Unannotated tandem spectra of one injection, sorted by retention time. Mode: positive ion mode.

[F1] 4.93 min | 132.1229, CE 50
44.0494:12 86.0963:100

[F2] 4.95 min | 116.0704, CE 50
70.0650:100 116.0705:19

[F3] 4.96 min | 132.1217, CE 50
44.0494:11 86.0963:100

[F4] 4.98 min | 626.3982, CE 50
70.0652:69 72.0821:30 77.9629:30 81.9236:32 98.0601:36 124.9580:36 169.1342:43 197.1288:48 256.1769:100 327.0047:33 613.4794:35

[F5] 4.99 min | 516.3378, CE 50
70.0648:100 72.0809:28 86.0962:44 112.9309:29 116.0708:49 229.1536:35

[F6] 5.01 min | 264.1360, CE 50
70.0650:100 71.0683:37

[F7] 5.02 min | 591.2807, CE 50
70.0651:68 77.5730:22 78.3119:18 101.4204:22 107.6880:20 205.4122:19 228.3451:23 228.4030:100 228.4488:45 235.3094:18 451.9149:21

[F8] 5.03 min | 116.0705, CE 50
70.0650:100 116.0706:21

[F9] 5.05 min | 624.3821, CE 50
70.0654:90 72.0808:46 85.0395:48 96.1075:45 144.0684:45 195.1125:100 254.1620:100 434.8849:58 500.9808:44

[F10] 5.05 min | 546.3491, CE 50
70.0650:93 86.0964:97 116.0706:100 136.9005:46 227.8690:45 482.0856:41

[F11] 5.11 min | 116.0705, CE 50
70.0650:100 116.0705:21

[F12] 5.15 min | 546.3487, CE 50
70.0651:71 86.0965:99 116.0707:100 228.0668:64 254.1125:55 447.9767:52

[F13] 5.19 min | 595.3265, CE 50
84.0810:68 91.0543:70 120.0807:79 149.8185:34 189.9454:31 231.1518:49 259.1439:100 276.1711:88 317.7898:35

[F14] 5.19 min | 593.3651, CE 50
84.0809:52 91.0544:82 120.0813:64 259.1449:100 276.1707:87 520.5526:35

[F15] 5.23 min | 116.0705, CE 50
70.0651:100 116.0705:21

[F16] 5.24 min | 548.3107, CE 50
70.0651:100 78.0784:72 86.0968:68 118.1278:62 139.9380:74

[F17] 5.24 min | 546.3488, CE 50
70.0650:100 86.0966:62 116.0710:76 466.7408:31

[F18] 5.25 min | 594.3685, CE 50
70.0652:66 78.0562:45 84.0808:65 86.0971:54 91.0539:100 120.0806:71 235.2711:45 259.1454:83 260.1467:62 276.1722:56 321.9049:48 497.9966:49

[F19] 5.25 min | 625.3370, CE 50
70.0651:73 72.0809:40 91.0542:40 173.1295:42 175.0867:42 184.8204:38 190.1944:41 213.1230:39 259.1447:100 276.1698:71 310.7444:43 324.9482:36

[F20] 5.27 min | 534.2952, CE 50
70.0652:100 72.0807:74 86.0969:45 111.0955:46 159.1127:77 299.1009:45 302.1421:41 397.1206:45

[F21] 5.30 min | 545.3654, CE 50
70.0653:39 72.0808:59 84.0810:41 86.0965:31 209.1301:26 211.1442:100 228.1718:82

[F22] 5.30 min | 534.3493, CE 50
70.0653:72 72.0808:100 86.0963:57 159.1136:68 193.9012:30 278.9746:29 395.8084:35

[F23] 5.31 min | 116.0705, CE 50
70.0650:100 116.0705:20

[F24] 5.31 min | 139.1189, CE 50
47.0532:13 74.0865:18 92.1101:100

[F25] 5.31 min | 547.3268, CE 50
70.0649:95 84.0809:51 86.0966:57 114.0117:41 211.1442:61 228.1694:54 415.1328:41 448.2197:100

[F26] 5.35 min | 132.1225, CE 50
44.0494:9 69.0698:13 86.0964:100

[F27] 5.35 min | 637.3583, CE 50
70.0651:100 72.0808:84 78.0263:36 86.0963:93 104.0533:51 155.8119:34 172.1159:42 217.1371:73 255.0774:33 407.6552:41 471.4263:34 590.4909:36

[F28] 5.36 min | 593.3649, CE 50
84.0812:70 102.0747:50 259.1469:100 276.1697:90

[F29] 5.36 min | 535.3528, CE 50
72.0809:27 92.8365:8 159.1129:16 171.7008:9 211.3586:9 228.3978:42 228.4301:100 378.3663:8

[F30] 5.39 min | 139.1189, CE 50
44.0486:4 47.0532:13 74.0866:18 92.1101:100

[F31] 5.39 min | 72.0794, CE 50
55.0542:100 57.0572:14 72.0807:92

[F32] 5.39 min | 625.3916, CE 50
70.0650:12 108.3134:6 111.9371:7 145.7617:7 228.4055:100 228.4374:42

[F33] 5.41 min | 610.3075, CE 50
67.4280:17 70.0649:100 88.8692:17 101.1693:19 114.1260:24 121.2013:19 182.6904:18 228.3864:54 228.4321:99 228.4851:23

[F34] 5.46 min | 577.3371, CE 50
72.0804:50 99.0912:49 113.1298:44 187.9872:55 211.1426:78 228.1710:100

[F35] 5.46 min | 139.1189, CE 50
47.0532:12 74.0866:17 92.1101:100

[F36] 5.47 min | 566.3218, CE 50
70.0648:32 72.0809:100 85.0012:29 159.1141:42 375.6645:30

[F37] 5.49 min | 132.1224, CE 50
44.0494:8 69.0698:14 86.0963:100

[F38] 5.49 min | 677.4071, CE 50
72.0807:27 86.0963:100 159.1133:30 201.1230:42

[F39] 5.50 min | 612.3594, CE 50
70.0653:62 72.0808:74 86.0966:100 93.8832:26 159.1127:100

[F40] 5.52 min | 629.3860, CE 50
70.0654:95 223.4442:29 228.4281:100 239.4953:32 346.7796:27 548.9569:28

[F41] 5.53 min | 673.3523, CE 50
71.1193:22 101.5016:26 228.3995:64 228.4315:100 410.7448:28 514.2974:23 655.0480:28

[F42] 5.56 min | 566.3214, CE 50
72.0805:100 159.1126:60 363.2510:58 403.9010:54 431.3696:54 551.6220:57

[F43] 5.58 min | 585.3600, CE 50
70.0650:56 86.0966:36 125.0709:60 168.8357:37 209.1288:100 226.1554:74 430.4148:31

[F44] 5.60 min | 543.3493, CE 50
70.0649:66 95.9489:41 209.1290:100 226.1548:71 275.2031:34 385.1620:37 441.4444:42

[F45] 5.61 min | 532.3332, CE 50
70.0651:100 72.0810:56 98.9270:35 106.9064:34 113.8797:38 116.0706:51 118.0861:46 153.8782:35 155.8763:37 176.0062:35

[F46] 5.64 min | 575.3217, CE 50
70.0651:86 102.1121:35 125.0707:59 196.8558:35 209.1285:91 226.1559:100 251.0149:35

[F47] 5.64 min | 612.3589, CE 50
70.0652:79 72.0807:65 86.0966:100 159.1136:44 346.8477:45

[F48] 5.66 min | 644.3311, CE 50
69.4495:8 228.3969:35 228.4288:100

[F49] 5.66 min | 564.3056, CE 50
70.0652:100 215.1386:42 336.8108:29 382.9932:25

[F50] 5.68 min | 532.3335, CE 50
65.0290:11 70.0651:24 148.7174:12 228.4059:100 228.4380:41

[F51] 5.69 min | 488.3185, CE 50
60.9523:31 70.0651:85 94.8978:36 118.0862:100 183.2135:32 247.0848:31

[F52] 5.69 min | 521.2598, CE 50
70.0654:70 86.0964:100 236.7382:67 410.3195:65 444.3219:62 517.9132:64

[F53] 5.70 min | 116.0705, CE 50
70.0650:100 116.0705:22

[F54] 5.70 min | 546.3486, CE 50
63.3109:15 70.0649:20 72.0806:16 101.9000:15 228.4178:100

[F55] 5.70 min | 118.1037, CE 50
58.0650:44 59.0729:100

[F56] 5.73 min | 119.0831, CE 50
58.0650:42 59.0685:50 59.0729:74 60.0762:100

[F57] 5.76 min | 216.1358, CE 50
70.0650:100 71.0683:59

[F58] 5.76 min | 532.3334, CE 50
70.0653:100 72.0807:37 126.0296:27 215.1409:34

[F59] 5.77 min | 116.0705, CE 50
70.0650:100 116.0705:22

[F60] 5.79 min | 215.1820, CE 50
70.0650:100

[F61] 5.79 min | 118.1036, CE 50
58.0650:46 59.0728:100

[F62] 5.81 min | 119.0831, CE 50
58.0650:39 59.0685:49 59.0729:74 60.0762:100

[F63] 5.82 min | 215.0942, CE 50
70.0650:100

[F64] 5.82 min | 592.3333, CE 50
70.0651:100 110.0713:43 134.0080:36 207.1833:32

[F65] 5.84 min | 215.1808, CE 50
70.0650:100

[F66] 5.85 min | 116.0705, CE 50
70.0651:100 116.0706:19

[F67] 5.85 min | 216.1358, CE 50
70.0650:100 71.0683:64

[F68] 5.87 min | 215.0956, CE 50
70.0650:100

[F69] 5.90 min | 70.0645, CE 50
41.0385:1 43.0542:1 68.0493:1 70.0650:100

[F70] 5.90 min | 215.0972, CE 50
70.0650:100

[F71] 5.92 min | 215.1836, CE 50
70.0650:100

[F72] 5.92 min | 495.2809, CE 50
70.0651:100 88.0082:53 278.8296:45 468.1766:41

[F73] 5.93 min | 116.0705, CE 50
70.0650:100 116.0705:20

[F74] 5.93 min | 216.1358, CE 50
70.0650:100 71.0683:60

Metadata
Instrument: Thermo Orbitrap Exploris 240
Run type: pooled QC
Sample: material: Bacterial cells
Dataset: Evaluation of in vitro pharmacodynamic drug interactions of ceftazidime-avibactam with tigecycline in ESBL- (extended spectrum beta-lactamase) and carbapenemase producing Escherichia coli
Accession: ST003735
